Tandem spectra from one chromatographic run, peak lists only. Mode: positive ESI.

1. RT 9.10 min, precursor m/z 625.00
**Moderate [8-33%]** 84.960 98.984 195.186 201.047 277.263 279.094 319.225 360.346 368.155 383.204 524.255 605.387 607.403
**Intense [>33%]** 359.342 361.136 367.153 439.232 523.251

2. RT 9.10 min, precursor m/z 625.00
**Moderate [8-33%]** 98.961 98.984 100.076 201.047 279.094 319.226 359.344 368.157 383.206 440.234 524.255 605.389 607.403
**Intense [>33%]** 84.960 361.137 367.153 439.233 523.253

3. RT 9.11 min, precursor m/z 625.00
**Moderate [8-33%]** 84.960 98.984 201.047 279.095 319.225 359.343 368.156 383.205 437.217 440.234 524.255 606.393 607.402
**Intense [>33%]** 361.136 367.153 439.232 523.251 605.387

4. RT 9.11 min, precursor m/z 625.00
**Moderate [8-33%]** 84.960 98.985 201.047 279.094 289.154 319.225 368.156 383.205 437.215 440.235 524.255 606.391 607.400
**Intense [>33%]** 361.136 367.153 439.231 523.251 605.387

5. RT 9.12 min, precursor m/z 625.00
**Moderate [8-33%]** 84.960 98.962 98.984 100.076 201.047 279.094 301.076 319.225 368.156 437.216 440.234 524.255 606.391
**Intense [>33%]** 361.136 367.153 439.231 523.251 605.388

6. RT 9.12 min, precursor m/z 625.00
**Moderate [8-33%]** 84.960 98.984 100.076 201.046 289.154 301.075 319.225 361.136 415.209 440.235 524.255 529.240 606.390
**Intense [>33%]** 279.094 367.153 439.231 523.251 605.387

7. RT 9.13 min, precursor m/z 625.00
**Moderate [8-33%]** 84.960 98.984 100.077 201.047 301.076 319.225 321.240 361.136 415.209 440.234 524.255 529.243 606.391
**Intense [>33%]** 279.094 367.153 439.231 523.252 605.387

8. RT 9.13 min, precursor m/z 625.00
**Moderate [8-33%]** 84.960 98.963 98.984 201.047 279.093 301.076 319.224 357.148 361.135 440.234 524.256 529.241 606.392
**Intense [>33%]** 367.153 415.209 439.231 523.252 605.387

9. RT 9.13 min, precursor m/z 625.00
**Moderate [8-33%]** 84.960 98.963 98.984 100.076 201.047 279.094 301.076 319.225 361.136 367.153 416.211 440.235 529.241 606.392
**Intense [>33%]** 415.210 439.232 523.252 605.388

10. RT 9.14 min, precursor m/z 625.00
**Moderate [8-33%]** 84.960 201.047 279.093 301.075 319.225 342.314 357.147 367.153 413.193 416.212 440.234 524.256 529.241 606.391
**Intense [>33%]** 415.209 439.231 523.251 605.387

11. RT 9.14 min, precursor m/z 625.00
**Moderate [8-33%]** 84.960 100.076 201.047 279.094 319.226 342.316 357.147 367.154 401.194 413.193 416.213 440.234 525.265 605.388
**Intense [>33%]** 415.209 439.231 523.251 529.241

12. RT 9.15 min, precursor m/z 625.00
**Moderate [8-33%]** 84.960 201.047 279.094 319.225 342.316 357.148 367.152 401.194 413.194 416.214 440.235 524.256 525.267 605.388
**Intense [>33%]** 415.210 439.231 523.251 529.242

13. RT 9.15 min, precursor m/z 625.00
**Moderate [8-33%]** 84.960 100.076 201.046 210.087 279.093 319.225 327.214 342.316 401.194 416.214 440.235 524.256 525.266 529.241 605.387
**Intense [>33%]** 415.210 439.232 523.252

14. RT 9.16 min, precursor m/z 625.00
**Moderate [8-33%]** 84.960 201.047 210.087 319.225 321.241 327.214 342.314 357.147 401.194 440.235 524.256 605.388
**Intense [>33%]** 279.094 415.209 439.232 523.252 525.267 529.242

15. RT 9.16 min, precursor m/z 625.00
**Moderate [8-33%]** 210.087 301.076 319.224 327.215 342.316 357.148 401.194 415.210 440.234 445.314 605.389
**Intense [>33%]** 84.960 201.046 279.094 439.231 523.250 525.268 529.242

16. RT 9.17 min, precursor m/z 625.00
**Moderate [8-33%]** 301.076 319.225 321.240 327.214 342.316 343.225 357.148 401.194 415.209 440.236
**Intense [>33%]** 84.960 201.046 210.087 279.094 439.231 523.251 525.267 529.242

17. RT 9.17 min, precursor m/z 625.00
**Moderate [8-33%]** 98.963 321.241 343.224 357.148 401.194 415.209 440.235 526.273 605.388
**Intense [>33%]** 84.960 201.047 210.087 279.094 319.225 439.231 523.251 525.267 529.242

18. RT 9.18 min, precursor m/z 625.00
**Moderate [8-33%]** 98.963 100.076 313.234 321.241 342.317 357.146 523.252 526.270
**Intense [>33%]** 84.960 201.047 210.087 279.094 319.225 343.225 415.210 439.231 525.268 529.241

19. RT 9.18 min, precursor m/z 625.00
**Moderate [8-33%]** 100.076 313.233 321.240 343.225 357.147 523.254 526.271 611.306
**Intense [>33%]** 84.960 201.047 210.087 279.094 319.225 415.210 439.231 459.356 525.267 529.241

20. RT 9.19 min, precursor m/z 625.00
**Moderate [8-33%]** 98.962 313.233 321.240 357.147 460.359 523.253 526.271 530.245
**Intense [>33%]** 84.960 201.047 210.087 279.094 319.225 415.210 439.233 459.357 525.267 529.242

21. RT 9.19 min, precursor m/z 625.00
**Moderate [8-33%]** 84.960 100.076 201.047 313.235 319.224 321.241 357.147 415.211 460.359 523.252 526.271 530.244
**Intense [>33%]** 210.087 279.094 439.232 459.356 525.269 529.242

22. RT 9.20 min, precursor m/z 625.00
**Moderate [8-33%]** 84.960 98.962 100.076 201.047 210.086 279.094 319.224 321.241 415.209 439.231 460.359 523.252 526.272 530.247 611.304
**Intense [>33%]** 459.356 525.268 529.242

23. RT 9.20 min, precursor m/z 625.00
**Faint [<8%]** 98.962 100.076 357.147
**Moderate [8-33%]** 84.960 201.046 210.086 279.094 319.224 321.240 439.232 460.359 523.251 526.272 530.246 611.303
**Intense [>33%]** 459.356 525.268 529.241

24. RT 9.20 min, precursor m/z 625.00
**Faint [<8%]** 301.077
**Moderate [8-33%]** 84.960 98.962 100.076 201.047 210.087 279.094 319.224 321.241 460.359 523.252 526.271 530.245 611.304
**Intense [>33%]** 439.232 459.356 525.268 529.241

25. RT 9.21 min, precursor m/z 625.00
**Moderate [8-33%]** 84.960 100.076 201.047 210.086 279.094 319.224 321.239 365.138 440.234 460.358 523.253 526.271 530.245 611.303
**Intense [>33%]** 439.231 459.355 525.267 529.240

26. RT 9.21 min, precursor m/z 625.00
**Moderate [8-33%]** 98.962 319.225 321.239 365.137 401.194 440.234 460.360 530.245
**Intense [>33%]** 84.960 201.047 210.087 279.094 439.231 459.356 523.252 525.268 529.242 611.305

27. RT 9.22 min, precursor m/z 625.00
**Moderate [8-33%]** 98.962 100.076 279.093 319.225 321.240 365.137 401.196 440.235 530.245
**Intense [>33%]** 84.960 201.047 210.087 439.231 459.356 523.252 525.267 529.242 611.305

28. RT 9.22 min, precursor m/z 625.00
**Moderate [8-33%]** 98.962 301.075 319.225 321.240 365.136 440.235 459.355 526.272 530.245
**Intense [>33%]** 84.960 201.047 210.086 279.093 439.230 523.252 525.267 529.241 611.304

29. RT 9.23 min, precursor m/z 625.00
**Moderate [8-33%]** 98.963 100.077 301.077 319.225 321.240 365.137 524.257 526.271 530.244
**Intense [>33%]** 84.960 201.047 210.087 279.094 439.231 523.252 525.267 529.242 611.305

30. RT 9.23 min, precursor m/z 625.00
**Moderate [8-33%]** 100.076 321.240 357.262 371.241 413.194 524.256 526.270 530.245
**Intense [>33%]** 84.960 201.048 210.087 279.094 319.225 439.231 523.253 525.268 529.242 611.305

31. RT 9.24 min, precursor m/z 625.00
**Moderate [8-33%]** 98.962 100.076 357.262 371.241 413.194 524.255 526.272 530.246
**Intense [>33%]** 84.960 201.047 210.087 279.094 319.224 439.231 523.252 525.267 529.242 611.303

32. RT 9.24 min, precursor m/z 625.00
**Moderate [8-33%]** 98.962 100.076 210.087 357.261 413.194 415.209 439.230 524.255 612.307
**Intense [>33%]** 84.960 201.047 279.094 319.225 371.240 523.251 525.268 529.242 611.304

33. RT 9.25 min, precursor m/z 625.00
**Moderate [8-33%]** 98.962 100.076 210.087 301.076 357.261 413.193 439.231 524.256
**Intense [>33%]** 84.960 201.046 279.094 319.226 371.241 415.210 523.252 525.267 529.241 611.304

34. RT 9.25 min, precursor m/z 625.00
**Moderate [8-33%]** 100.077 210.087 301.076 413.194 416.215 439.231 524.255 529.241 611.304
**Intense [>33%]** 84.960 201.047 279.094 319.226 357.261 371.241 415.209 523.252 525.266

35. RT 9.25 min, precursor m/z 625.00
**Moderate [8-33%]** 84.960 98.962 100.077 201.047 279.094 301.076 413.194 416.214 439.231 524.255 525.268 529.243 611.306
**Intense [>33%]** 319.226 357.262 371.240 415.210 523.253

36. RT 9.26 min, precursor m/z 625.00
**Moderate [8-33%]** 84.960 98.962 100.076 201.047 279.094 301.075 319.225 357.261 371.240 413.194 416.212 439.230 524.256 525.267 529.241 611.304
**Intense [>33%]** 415.209 523.251

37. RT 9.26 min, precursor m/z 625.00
**Faint [<8%]** 100.076 210.087
**Moderate [8-33%]** 84.960 158.154 201.047 251.144 279.094 319.226 357.261 371.241 416.213 439.232 524.257 525.268 529.241 611.305
**Intense [>33%]** 415.210 523.252

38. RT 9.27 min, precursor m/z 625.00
**Faint [<8%]** 100.076 240.233 524.256
**Moderate [8-33%]** 84.960 158.154 201.047 279.094 319.225 357.148 357.262 401.288 416.213 439.231 523.252 525.267 529.241 611.304
**Intense [>33%]** 415.209

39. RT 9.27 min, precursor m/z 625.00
**Faint [<8%]** 98.962 100.076 524.257
**Moderate [8-33%]** 84.960 201.047 240.233 279.094 319.225 357.146 357.260 416.213 439.232 525.267 529.241 611.303
**Intense [>33%]** 158.154 415.209 523.251

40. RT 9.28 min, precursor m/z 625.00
**Moderate [8-33%]** 84.960 98.962 201.047 240.233 279.093 313.235 319.225 357.147 357.261 416.212 439.231 524.255 525.266 529.240 611.303
**Intense [>33%]** 158.154 415.209 523.252

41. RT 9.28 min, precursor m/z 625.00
**Moderate [8-33%]** 84.960 98.962 100.076 201.047 240.233 279.094 313.235 319.226 351.131 416.213 524.255 525.266 529.241 611.305
**Intense [>33%]** 158.154 357.147 415.209 523.252

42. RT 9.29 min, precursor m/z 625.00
**Moderate [8-33%]** 84.960 201.046 240.233 279.094 319.226 351.131 358.364 392.158 416.213 524.256 525.266 529.241 611.304
**Intense [>33%]** 158.154 313.236 357.147 415.209 523.252

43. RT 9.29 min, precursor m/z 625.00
**Moderate [8-33%]** 84.960 201.046 240.233 279.094 319.225 392.157 401.288 416.213 524.256 529.242 611.303
**Intense [>33%]** 158.154 313.236 351.130 357.147 358.366 415.210 523.252

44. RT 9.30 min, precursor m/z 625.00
**Moderate [8-33%]** 84.960 201.047 240.233 279.094 314.239 319.223 358.150 359.371 392.158 401.288 529.241
**Intense [>33%]** 158.154 313.235 351.130 357.148 358.366 415.209 523.251

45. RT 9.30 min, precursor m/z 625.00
**Moderate [8-33%]** 84.960 158.154 201.047 279.093 314.238 319.225 358.150 359.370 392.157 401.288 410.129 415.266
**Intense [>33%]** 313.235 351.130 357.147 358.367 415.209 523.252

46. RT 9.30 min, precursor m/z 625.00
**Moderate [8-33%]** 84.960 158.154 201.047 279.094 314.239 358.150 359.370 392.156 401.288 410.130 415.209 415.266 457.220
**Intense [>33%]** 313.235 351.130 357.147 358.367 523.251

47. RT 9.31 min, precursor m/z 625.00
**Moderate [8-33%]** 84.960 201.047 279.094 314.238 319.225 358.151 359.371 392.157 401.288 410.131 415.210 415.267 457.220
**Intense [>33%]** 313.236 351.131 357.148 358.368 523.253

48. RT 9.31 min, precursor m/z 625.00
**Moderate [8-33%]** 84.960 201.047 279.094 319.225 358.151 359.371 392.157 401.288 410.131 415.210 415.266 457.220 611.303
**Intense [>33%]** 313.236 351.131 357.148 358.368 523.251

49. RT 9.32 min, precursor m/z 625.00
**Moderate [8-33%]** 84.960 201.047 235.170 262.144 279.094 319.225 358.151 392.157 401.288 415.209 415.266 423.251 457.220
**Intense [>33%]** 313.235 351.130 357.147 358.367 523.252

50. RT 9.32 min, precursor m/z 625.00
**Moderate [8-33%]** 84.960 201.047 277.180 279.094 358.151 358.367 392.157 401.287 415.209 415.266 611.304
**Intense [>33%]** 235.169 262.144 313.235 351.131 357.147 457.220 523.252

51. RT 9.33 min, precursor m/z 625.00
**Moderate [8-33%]** 179.107 201.047 277.180 279.094 319.225 358.151 392.157 401.287 415.209 415.267 457.219 523.251 611.304
**Intense [>33%]** 235.169 262.144 313.235 351.130 357.147

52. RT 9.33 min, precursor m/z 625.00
**Moderate [8-33%]** 179.107 201.047 236.173 246.112 247.120 277.180 279.094 324.326 392.157 415.209 457.220 523.252 611.303
**Intense [>33%]** 235.170 262.144 313.235 351.131 357.147

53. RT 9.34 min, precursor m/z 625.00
**Moderate [8-33%]** 84.960 179.107 201.046 236.174 246.112 247.120 263.147 277.180 279.094 319.225 324.326 351.130 523.253 611.304
**Intense [>33%]** 235.169 262.144 313.235 357.147

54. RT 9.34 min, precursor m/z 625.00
**Moderate [8-33%]** 57.070 84.960 179.107 201.047 236.173 263.148 277.180 279.094 319.225 324.328 326.379 351.131 357.261 611.306
**Intense [>33%]** 235.170 262.145 313.235 357.148

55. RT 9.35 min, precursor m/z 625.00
**Moderate [8-33%]** 84.960 179.107 201.047 236.173 246.114 277.180 279.094 319.225 324.326 326.379 445.314 611.303
**Intense [>33%]** 235.170 262.144 313.235 351.130 357.147 357.261

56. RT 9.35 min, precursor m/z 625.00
**Moderate [8-33%]** 84.960 179.107 201.047 277.180 279.094 324.326 326.378 351.130 358.265 445.313 459.292 523.252 611.304
**Intense [>33%]** 235.170 262.144 313.235 357.147 357.261

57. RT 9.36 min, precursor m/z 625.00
**Faint [<8%]** 84.960 277.180 319.224
**Moderate [8-33%]** 201.047 235.169 262.144 279.094 313.235 324.326 326.379 351.130 357.147 358.265 445.314 459.292 523.251 611.304
**Intense [>33%]** 357.261

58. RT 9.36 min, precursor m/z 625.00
**Faint [<8%]** 84.960 201.047 235.170 262.144 279.094 313.235 319.225 326.378 369.384 445.314 523.251
**Moderate [8-33%]** 324.327 351.130 357.147 358.265 459.293 611.304
**Intense [>33%]** 357.261

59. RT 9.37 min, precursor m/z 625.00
**Faint [<8%]** 84.960 201.047 279.094 313.235 319.225 351.130 369.384 445.314 523.251 611.304
**Moderate [8-33%]** 324.326 357.147 358.265 459.293
**Intense [>33%]** 357.261

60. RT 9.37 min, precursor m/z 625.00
**Faint [<8%]** 201.047 279.094 351.130 365.136 369.384 415.209 445.313 523.251 611.304
**Moderate [8-33%]** 324.326 357.147 358.265 459.293
**Intense [>33%]** 357.261

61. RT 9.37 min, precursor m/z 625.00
**Faint [<8%]** 84.960 201.047 279.094 319.224 365.137 369.384 415.209 445.314 523.251
**Moderate [8-33%]** 324.327 351.130 357.147 358.265 459.293 611.304
**Intense [>33%]** 357.261

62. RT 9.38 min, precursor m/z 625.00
**Faint [<8%]** 84.960 201.046 279.094 319.225 358.151 369.384 392.157 445.314 612.308
**Moderate [8-33%]** 324.326 351.130 357.147 358.265 365.136 415.209 459.293 611.304
**Intense [>33%]** 357.261

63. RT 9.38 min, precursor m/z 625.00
**Faint [<8%]** 84.960 201.047 319.224 358.151 369.384 416.212 489.339 612.307
**Moderate [8-33%]** 279.094 324.326 351.130 357.147 358.265 365.137 415.209 459.293 611.303
**Intense [>33%]** 357.261

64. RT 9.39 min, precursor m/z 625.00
**Faint [<8%]** 358.151 369.384 416.212 612.308
**Moderate [8-33%]** 84.960 201.047 279.094 319.224 324.327 351.130 358.265 365.136 459.292 489.340 611.304
**Intense [>33%]** 357.147 357.261 415.209

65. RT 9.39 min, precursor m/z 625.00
**Moderate [8-33%]** 84.960 201.047 279.094 319.224 324.327 358.151 358.264 401.287 416.212 489.340 503.318 612.307
**Intense [>33%]** 351.130 357.147 357.261 365.136 415.209 611.304

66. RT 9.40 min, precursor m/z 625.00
**Moderate [8-33%]** 84.960 201.047 279.094 319.225 324.326 351.130 358.152 358.265 451.231 489.340 503.318 612.308
**Intense [>33%]** 357.147 357.261 365.136 401.288 415.209 611.304

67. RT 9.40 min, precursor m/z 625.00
**Moderate [8-33%]** 84.960 201.047 279.094 319.224 351.130 358.265 373.357 402.291 415.210 451.230 489.339 503.319 612.307
**Intense [>33%]** 357.147 357.261 365.136 401.287 611.303

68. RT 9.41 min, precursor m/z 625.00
**Moderate [8-33%]** 84.960 201.046 279.094 351.131 358.265 365.136 373.358 394.329 402.291 415.209 451.230 457.220 489.339 503.319 611.304
**Intense [>33%]** 357.147 357.261 401.287

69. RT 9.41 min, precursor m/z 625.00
**Faint [<8%]** 84.960 201.047 279.094 358.265 457.219 489.339
**Moderate [8-33%]** 351.130 357.147 365.136 373.357 394.328 402.291 415.209 451.230 503.319 611.303
**Intense [>33%]** 357.261 401.287

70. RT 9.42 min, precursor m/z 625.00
**Faint [<8%]** 84.960 201.047 279.094 351.130 358.265 365.137 373.357 394.329 401.490 415.209 457.220
**Moderate [8-33%]** 357.147 357.261 402.291 451.230 503.319 611.303
**Intense [>33%]** 401.287

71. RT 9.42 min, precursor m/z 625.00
**Faint [<8%]** 279.093 351.130 357.147 365.136 394.329 401.490 415.209 457.219 503.319 611.303
**Moderate [8-33%]** 357.261 402.291 451.230
**Intense [>33%]** 401.287

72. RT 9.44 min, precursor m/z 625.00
**Faint [<8%]** 84.960 201.047 279.094 319.224 321.240 357.147 433.199 446.317 457.221 533.366 547.346 577.392
**Moderate [8-33%]** 365.136 402.291 445.313 451.231 611.304
**Intense [>33%]** 401.287

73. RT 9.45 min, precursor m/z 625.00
**Faint [<8%]** 84.960 201.047 319.224 357.147 366.139 433.198 451.231 457.220 533.367 577.392
**Moderate [8-33%]** 279.094 365.136 402.291 446.316 547.346 611.304
**Intense [>33%]** 401.287 445.313

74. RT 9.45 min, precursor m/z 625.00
**Faint [<8%]** 84.960 133.087 319.225 357.148 366.141 433.198 451.231 577.392
**Moderate [8-33%]** 201.047 279.093 365.136 402.291 446.317 457.220 547.345 611.303
**Intense [>33%]** 401.288 445.313

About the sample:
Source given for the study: cover crops
Preparation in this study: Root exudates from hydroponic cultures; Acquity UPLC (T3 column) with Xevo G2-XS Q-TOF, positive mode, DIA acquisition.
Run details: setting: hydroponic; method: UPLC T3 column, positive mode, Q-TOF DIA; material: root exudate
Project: CoverCrop RootExudates LCMS/MS DIA
Keywords: cover crops, root exudates
